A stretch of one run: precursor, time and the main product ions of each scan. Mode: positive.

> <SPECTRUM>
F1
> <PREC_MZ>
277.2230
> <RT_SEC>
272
M/Z  I [%]
67.0578  5
69.0751  2
77.0421  52
78.0457  2
79.0574  62
80.0603  3
81.0741  18
82.0788  2
91.0575  100
92.0613  5
93.0732  77
94.0758  3
95.0900  11
103.0596  3
105.0741  18
106.0767  1
107.0895  21
108.0915  2
109.1046  3
117.0722  2
119.0892  7
120.0948  1
121.1056  8
122.1136  1
128.0669  2
129.0702  1
131.0906  3
132.9079  2
133.1049  3
133.9158  2
135.1212  6
145.1065  1
147.1213  2
149.9071  1
150.9198  2
167.9205  2

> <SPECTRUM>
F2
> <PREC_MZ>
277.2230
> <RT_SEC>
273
M/Z  I [%]
65.0407  2
67.0578  9
77.0416  61
78.0458  4
79.0575  66
80.0612  4
81.0731  13
83.0862  2
91.0574  100
92.0595  8
93.0732  89
94.0765  3
95.0883  12
96.0937  2
103.0571  5
105.0738  30
106.0746  2
107.0894  29
109.1038  3
115.0551  1
117.0742  2
119.0900  10
120.0923  2
121.1045  8
131.0877  2
132.9077  2
133.1060  5
133.9117  4
135.1216  6
143.0876  2
145.1048  2
149.1382  2
149.9093  4
150.9127  2
167.9211  3
198.9388  3

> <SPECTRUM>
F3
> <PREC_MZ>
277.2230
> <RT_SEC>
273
M/Z  I [%]
65.0401  4
67.0570  5
77.0420  60
78.0456  7
79.0582  67
80.0601  4
81.0741  19
82.0344  4
83.0883  2
91.0575  100
92.0591  9
93.0731  97
94.0762  7
95.0885  26
105.0723  22
106.0816  3
107.0894  15
108.0903  6
109.1010  4
115.0567  4
117.0742  6
119.0875  7
120.0950  3
121.1040  11
129.0740  2
131.0915  4
132.9083  8
133.1076  8
133.9157  18
135.1203  7
143.0895  3
145.1027  3
147.1243  2
149.9115  12
150.9150  7
167.9182  2

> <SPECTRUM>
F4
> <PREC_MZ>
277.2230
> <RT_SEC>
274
M/Z  I [%]
65.0409  5
67.0575  16
77.0413  76
78.0447  5
79.0575  77
80.0612  5
81.0741  20
83.0866  4
91.0575  90
91.0908  4
92.0626  11
93.0734  100
94.0777  11
95.0891  24
105.0729  41
106.0756  6
107.0895  39
109.1044  5
115.0581  4
117.0721  7
119.0892  17
121.1031  18
122.1104  4
129.0718  5
131.0875  5
133.1041  6
133.9148  19
135.1223  5
149.1342  4
149.9130  18
150.9197  11
151.9081  6
151.9268  6
167.9215  14
198.9348  4
201.0466  5

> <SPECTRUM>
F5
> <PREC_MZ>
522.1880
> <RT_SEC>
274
M/Z  I [%]
88.0240  21
116.0571  100
142.9925  7
145.0100  9
146.9899  11
159.0321  8
174.1259  11
201.0753  13
203.0522  9
215.0551  8
229.0704  52
231.0659  11
241.0709  13
247.0862  7
251.0498  7
257.0660  33
258.0671  9
259.0648  13
267.1239  14
275.0768  39
277.0791  12
293.1179  10
309.1361  66
310.1411  13
311.1326  28
311.1534  17
317.0982  9
337.1276  33
338.1323  14
339.1265  25
355.1396  54
356.1468  8
357.1455  43
358.1489  13
373.1500  23
375.1448  15

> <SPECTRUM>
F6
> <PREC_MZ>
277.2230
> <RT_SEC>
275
M/Z  I [%]
67.0574  6
69.0755  5
77.0415  59
78.0438  8
79.0571  45
81.0720  15
91.0575  100
92.0619  11
93.0743  73
94.0771  4
95.0891  24
97.0694  6
105.0723  31
105.1027  4
107.0888  24
108.0944  5
109.0942  4
115.0599  5
116.0658  7
117.0666  4
117.0772  4
119.0915  7
120.0954  4
121.1070  15
132.9042  21
133.1042  5
133.9172  25
135.1180  7
149.1472  4
149.9087  31
150.9211  10
151.9227  14
167.9230  13
168.9279  7
216.1247  5
225.0940  5

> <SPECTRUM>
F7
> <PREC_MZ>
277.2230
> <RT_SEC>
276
M/Z  I [%]
67.0575  14
77.0422  37
79.0563  51
81.0733  14
83.0864  4
91.0578  100
92.0609  15
93.0739  87
94.0786  14
95.0925  11
99.0438  2
105.0729  28
107.0891  30
108.0916  4
117.0734  7
119.0913  7
120.0890  10
122.1106  2
132.9081  19
133.1038  3
133.9122  19
133.9214  7
135.1211  17
135.9182  3
149.9114  33
150.9166  26
151.9248  7
163.1078  3
165.0811  3
167.9234  8
169.9253  3
177.9122  5
180.9191  4
191.1379  8
198.9387  3
216.9507  4

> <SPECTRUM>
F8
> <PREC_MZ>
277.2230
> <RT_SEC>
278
M/Z  I [%]
67.0600  6
77.0411  35
79.0573  51
80.0633  11
81.0747  9
91.0588  100
91.1011  6
93.0732  84
94.0771  19
95.0526  9
95.0851  21
103.0607  13
105.0732  33
106.0814  14
107.0896  32
109.0627  6
109.1032  10
117.0565  8
119.0893  17
121.1061  5
131.0839  16
132.9054  50
133.9154  80
145.1025  10
147.1199  19
149.9111  42
150.9082  12
150.9240  15
151.9294  15
167.9186  16
168.9253  13
170.9222  6
180.9169  6
198.1295  7
201.0545  6
204.1498  7

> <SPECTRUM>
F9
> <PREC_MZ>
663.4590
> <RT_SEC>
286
M/Z  I [%]
79.0567  1
158.1105  1
171.1207  2
184.1226  1
198.1409  1
205.2087  1
221.1172  2
248.1333  1
260.1812  2
275.1114  1
315.2094  1
317.2141  2
333.2142  8
334.2155  2
335.2164  2
335.2321  4
336.1151  1
337.2470  1
351.2219  13
352.2282  7
353.2380  100
353.3468  2
354.2439  15
419.1782  1
420.3322  1
491.3359  4
503.2058  2
513.3511  1
514.3192  2
590.3362  1
619.3486  2
628.3669  2
645.4518  3
647.4655  2
653.4792  1
663.4575  44

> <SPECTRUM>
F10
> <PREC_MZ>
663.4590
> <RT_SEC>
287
M/Z  I [%]
88.0228  2
110.0791  2
135.1157  1
142.0788  1
147.9660  2
151.1145  3
155.8934  1
158.1108  1
167.0978  2
168.0874  3
169.1032  1
217.2519  2
221.1294  1
247.1388  2
284.0697  2
305.1871  2
333.2112  5
335.2231  10
351.2167  8
352.2179  2
353.2366  100
354.2419  24
387.2752  2
402.2787  1
415.1218  2
464.2974  2
465.3296  2
534.3968  2
565.3395  2
575.3478  2
645.4722  2
646.4352  2
647.4223  2
647.4714  6
650.7576  2
663.4573  68

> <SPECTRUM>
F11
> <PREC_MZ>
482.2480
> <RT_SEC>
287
M/Z  I [%]
59.9941  12
96.0192  18
105.0790  14
109.1033  10
123.0462  19
133.1002  34
135.1201  13
137.0644  8
145.0687  12
151.0650  38
168.0003  100
168.0289  9
169.0000  46
169.0336  17
169.9923  48
174.1318  20
191.1084  10
205.1201  9
206.1287  19
211.0975  8
222.1253  11
233.1628  31
234.1624  11
235.1376  33
261.2001  10
275.2052  18
305.1791  36
306.1809  12
312.2248  11
312.3089  9
317.2086  30
319.1959  10
319.9135  10
333.2138  25
419.1673  10
463.2409  20

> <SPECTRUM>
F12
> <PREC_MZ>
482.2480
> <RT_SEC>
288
M/Z  I [%]
67.0578  9
67.0936  25
88.0224  12
98.1072  17
120.0876  7
158.9526  7
161.1003  7
167.9876  22
167.9983  61
168.9984  33
169.9898  26
170.0013  13
173.0694  27
174.0576  11
177.0883  12
184.1229  7
205.1186  71
222.1505  9
230.0101  7
235.1371  100
247.1363  13
250.1715  8
265.1447  7
271.8489  9
275.1930  35
276.1985  9
282.1772  10
288.0682  43
294.1240  24
302.1808  7
305.1689  26
305.1892  30
317.2136  21
333.2095  41
362.1382  11
433.3388  9

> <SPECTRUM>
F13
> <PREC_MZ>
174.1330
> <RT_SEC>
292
M/Z  I [%]
65.0460  5
77.0358  5
91.0565  5
91.9780  6
92.0633  5
93.0651  5
104.0471  12
105.0756  25
106.0678  6
107.0524  6
115.0615  18
116.0699  5
117.0634  8
118.0618  7
118.0695  5
123.0611  5
127.0499  22
127.0589  5
128.0712  10
129.0725  12
130.0670  41
131.0890  11
132.0883  12
142.0710  13
144.0845  100
145.0948  5
156.0776  7
158.0636  5
158.1023  22
159.0269  6
170.1076  5

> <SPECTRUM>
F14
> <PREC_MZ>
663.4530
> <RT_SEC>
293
M/Z  I [%]
95.0867  2
107.0905  2
174.1233  4
221.1277  3
228.9388  2
251.1276  18
269.2050  2
315.2148  2
325.2092  2
333.2089  2
335.2295  7
336.2304  4
337.2503  4
339.2267  6
345.1584  2
349.2062  28
350.1955  2
351.2215  66
352.2238  8
353.2389  36
354.2247  3
376.2478  2
393.4699  3
463.3098  2
465.3237  6
472.7572  5
495.7012  2
510.1991  2
545.3719  2
585.2435  2
593.3575  4
593.3878  3
632.3998  3
632.5070  2
646.4633  2
663.4559  100

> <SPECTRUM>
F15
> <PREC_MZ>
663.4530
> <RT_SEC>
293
M/Z  I [%]
95.0870  1
119.0884  1
132.0849  2
150.0972  1
159.0800  1
214.1656  1
217.1340  1
221.1058  1
235.1369  3
241.2085  1
251.1307  14
301.2168  1
315.1780  1
317.2094  2
333.2075  4
335.2277  8
336.2363  3
337.2441  3
349.2073  21
350.2082  2
351.2213  44
352.2234  11
352.2393  2
353.2377  30
354.2314  4
367.1497  4
388.2177  1
423.2760  1
431.9379  2
465.3283  2
533.3609  3
574.4055  1
600.6364  1
645.4683  3
646.4259  2
663.4571  100

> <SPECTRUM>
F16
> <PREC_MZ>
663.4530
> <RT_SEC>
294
M/Z  I [%]
95.0884  1
117.0750  1
133.1085  1
143.0803  2
207.2353  1
231.1173  2
251.1312  5
279.1223  2
317.2229  3
321.1472  1
323.1465  1
333.2141  4
335.2326  5
337.2370  3
349.2070  17
350.1436  3
350.1970  4
351.2245  27
351.3483  1
352.2266  12
353.2368  31
354.2437  5
369.1728  2
371.2301  1
394.1733  1
455.1711  3
511.2618  1
533.3788  1
534.3732  2
544.3772  1
593.3798  2
595.3882  2
622.2311  1
631.2622  2
636.3593  1
663.4565  100

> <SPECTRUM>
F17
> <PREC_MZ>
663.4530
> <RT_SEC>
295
M/Z  I [%]
142.9401  1
143.0883  1
157.1020  2
187.0481  2
214.1666  2
217.0674  2
235.1369  4
251.1235  7
251.1395  11
265.1556  1
279.1356  3
286.1275  1
317.1849  2
333.2060  4
334.2086  2
335.1801  2
335.2310  8
337.2341  8
349.2106  8
351.2213  43
351.2685  2
352.2280  2
353.2410  31
354.2532  7
367.2281  1
398.1714  2
415.2896  1
499.1436  1
504.7449  2
593.3969  1
609.2658  2
645.4102  2
645.5559  3
647.4467  2
650.8355  3
663.4595  100

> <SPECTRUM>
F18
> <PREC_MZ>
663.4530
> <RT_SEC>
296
M/Z  I [%]
135.0915  4
161.0981  3
164.0306  3
174.0865  5
174.1331  3
189.1375  3
201.1273  3
218.8049  3
235.1375  4
240.1368  4
251.1341  12
263.1331  3
269.1515  3
287.1871  3
319.2266  3
319.2450  4
333.2082  10
335.2216  6
337.2352  3
338.2508  4
349.2021  10
350.2047  3
351.2215  39
351.2601  6
353.2365  68
354.2386  8
380.2062  3
396.2640  3
465.3333  3
645.4465  10
646.4839  5
647.4644  8
648.4760  5
657.7586  6
661.2094  3
663.4548  100

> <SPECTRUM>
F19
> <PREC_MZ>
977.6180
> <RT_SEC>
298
M/Z  I [%]
613.1495  1
977.6182  100

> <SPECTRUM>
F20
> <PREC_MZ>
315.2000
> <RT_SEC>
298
M/Z  I [%]
77.0411  14
78.0462  1
79.0588  2
91.0596  17
93.0323  2
102.1022  1
106.0866  1
107.0504  4
109.0167  3
109.0638  3
109.1056  1
115.0566  4
121.0688  100
122.0744  10
127.0603  1
128.0545  1
129.0731  3
132.0967  1
135.0471  44
135.9316  1
136.0252  27
136.0536  2
153.0351  2
166.9830  1
169.0999  1
172.1131  1
179.9971  25
181.0410  1
192.8767  1
198.9183  2
209.8827  5
212.9450  1
228.8969  1
259.2173  1
275.1725  1

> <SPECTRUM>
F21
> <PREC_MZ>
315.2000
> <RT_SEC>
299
M/Z  I [%]
77.0414  8
91.0587  22
92.0320  7
92.0645  2
97.1018  2
104.0553  2
106.0406  2
107.0540  8
108.0585  2
109.0147  8
116.0573  6
121.0138  2
121.0694  100
122.0726  34
135.0491  80
136.0240  28
136.0505  8
137.0183  2
137.0266  2
145.0711  2
146.0077  3
148.0059  2
150.0182  2
153.0411  5
157.1080  3
179.9986  49
181.0413  2
209.8807  2
222.0541  2
223.1186  4
227.8917  8
270.1405  2
272.1599  3
274.1475  2
282.0653  2
298.1840  3

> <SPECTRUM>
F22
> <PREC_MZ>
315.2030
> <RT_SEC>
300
M/Z  I [%]
77.0402  7
77.0470  2
91.0554  6
92.0274  6
92.0605  2
107.0514  16
109.0615  4
109.1018  2
121.0688  100
122.0734  6
128.0661  3
131.0840  2
135.0483  56
136.0269  22
137.0260  2
138.0212  3
142.0816  2
145.1062  3
150.0705  3
152.0689  1
155.0872  2
165.0783  3
166.9878  7
168.9877  2
173.0802  2
179.9988  16
181.0039  5
181.0363  7
181.9967  3
186.1124  5
195.1218  3
196.0894  2
201.1403  1
211.8687  2
245.9011  3
301.1500  2

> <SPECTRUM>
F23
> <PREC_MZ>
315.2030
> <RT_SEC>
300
M/Z  I [%]
77.0412  8
78.0413  3
81.0739  4
88.0800  5
91.0577  13
92.0291  5
93.0693  4
104.0524  5
105.0703  3
106.0890  4
107.0532  9
109.0687  5
121.0127  3
121.0688  100
122.0739  5
125.0641  7
131.0926  4
132.0618  3
132.9053  6
135.0487  41
136.0282  27
136.0526  6
149.0972  10
153.0474  3
179.9977  16
181.0401  5
181.9976  3
191.0745  4
194.1463  3
209.8784  9
210.8790  7
211.8727  3
225.1439  3
227.8900  4
246.1287  3
254.0245  4

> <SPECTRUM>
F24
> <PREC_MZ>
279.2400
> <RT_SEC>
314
M/Z  I [%]
65.0417  7
67.0575  41
68.0610  3
77.0420  16
78.0455  1
79.0576  56
80.0618  4
81.0734  100
82.0768  6
85.0678  1
91.0573  21
92.0608  1
93.0732  25
94.0761  2
95.0890  88
96.0928  6
105.0740  7
107.0884  11
108.0928  1
109.1043  12
117.0743  4
119.0892  2
121.1055  5
123.1199  2
129.0738  1
130.0780  1
131.0899  7
133.1039  1
135.1199  3
145.1059  2
149.0968  1

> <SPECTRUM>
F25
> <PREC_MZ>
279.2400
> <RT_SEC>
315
M/Z  I [%]
65.0418  7
67.0575  42
68.0610  2
69.0732  2
77.0419  18
78.0461  1
79.0575  56
80.0613  3
81.0733  100
82.0764  4
91.0574  24
92.0619  2
93.0736  26
95.0890  90
96.0921  5
97.0677  1
105.0733  9
107.0891  11
108.0941  1
109.1048  12
115.0566  1
117.0739  3
119.0893  2
121.1050  4
123.1205  1
131.0892  8
132.0921  1
133.1044  2
135.0824  1
135.1215  2
145.1044  2
147.1230  1
149.1376  1
173.1348  1

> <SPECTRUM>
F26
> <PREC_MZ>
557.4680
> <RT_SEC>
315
M/Z  I [%]
79.0571  14
81.0739  39
91.0582  41
93.0741  36
95.0890  70
105.0733  89
107.0887  30
109.1053  34
117.0738  20
119.0885  95
121.1051  39
131.0894  59
133.1045  51
135.1208  24
145.1052  66
147.1221  31
149.1367  28
157.1074  15
159.1217  28
161.1381  50
169.1063  14
171.1255  15
173.1362  19
175.1535  40
183.1190  18
185.1384  23
187.1541  20
189.1689  21
197.1383  20
199.1535  17
201.1691  22
211.1527  15
215.1840  14
237.1727  15
317.2517  17
557.4648  100

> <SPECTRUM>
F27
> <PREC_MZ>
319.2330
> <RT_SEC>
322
M/Z  I [%]
74.0892  3
91.0557  11
93.0708  3
101.0397  2
102.0457  2
105.0727  7
115.0567  3
118.0763  3
123.1255  6
126.0551  4
127.0597  100
128.0570  5
128.0709  6
129.8232  3
133.0753  3
133.1021  4
136.0657  2
144.0641  3
145.0225  4
145.0670  6
147.0248  2
149.9145  4
151.1490  2
151.9821  3
174.0138  7
174.1372  13
184.0036  2
202.0648  3
205.1330  5
230.1070  3
232.1086  9
259.2459  5
286.1505  4
289.1767  3
293.1625  3
305.1686  3

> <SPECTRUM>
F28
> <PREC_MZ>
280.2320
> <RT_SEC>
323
M/Z  I [%]
67.0571  65
68.0632  9
69.0735  9
77.0415  26
79.0587  44
80.0643  9
81.0733  100
91.0566  63
93.0740  61
94.0780  10
95.0899  74
96.0890  8
105.0695  44
106.0740  6
107.0917  13
109.1069  27
117.0635  8
120.0901  4
127.0805  5
128.0584  4
131.0865  4
133.1059  5
134.1015  4
135.0865  8
135.1217  5
147.1232  5
152.0351  5
174.9911  4
177.9781  5
180.9269  11
184.1167  4
198.1531  6
198.9381  12
199.9383  5
201.0484  8
209.1594  4

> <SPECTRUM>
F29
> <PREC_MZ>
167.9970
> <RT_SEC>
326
M/Z  I [%]
65.0424  7
68.9857  2
77.0411  14
80.0523  5
90.0394  2
91.0454  6
92.0449  2
92.0536  6
92.9848  1
93.0561  1
96.0107  3
97.0147  3
106.0665  1
108.0059  15
109.0128  33
110.0021  3
110.0205  11
111.0120  1
124.0256  19
125.0317  1
126.0224  2
134.0097  6
135.0179  100
136.0248  31
137.0248  3
138.0181  2
167.9987  12

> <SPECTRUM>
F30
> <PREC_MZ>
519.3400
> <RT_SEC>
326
M/Z  I [%]
79.0615  8
80.0284  5
88.0252  7
111.0918  4
121.0973  3
134.0895  5
157.0902  3
158.1065  4
169.1299  9
174.1306  12
189.1338  3
190.0852  4
194.1503  3
199.0995  4
206.1271  4
207.1035  55
207.1391  6
208.1204  12
221.1319  16
235.1379  37
243.1229  3
255.0419  4
303.1020  23
308.0658  4
308.8718  11
310.2410  6
311.0737  3
317.2085  6
335.2270  91
336.2261  20
337.2393  6
338.2356  12
348.2269  3
373.1537  4
435.2444  4
519.3382  100

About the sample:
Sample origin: Gaeumannomyces graminis
Instrument: Xevo G2 Q-Tof
Preparation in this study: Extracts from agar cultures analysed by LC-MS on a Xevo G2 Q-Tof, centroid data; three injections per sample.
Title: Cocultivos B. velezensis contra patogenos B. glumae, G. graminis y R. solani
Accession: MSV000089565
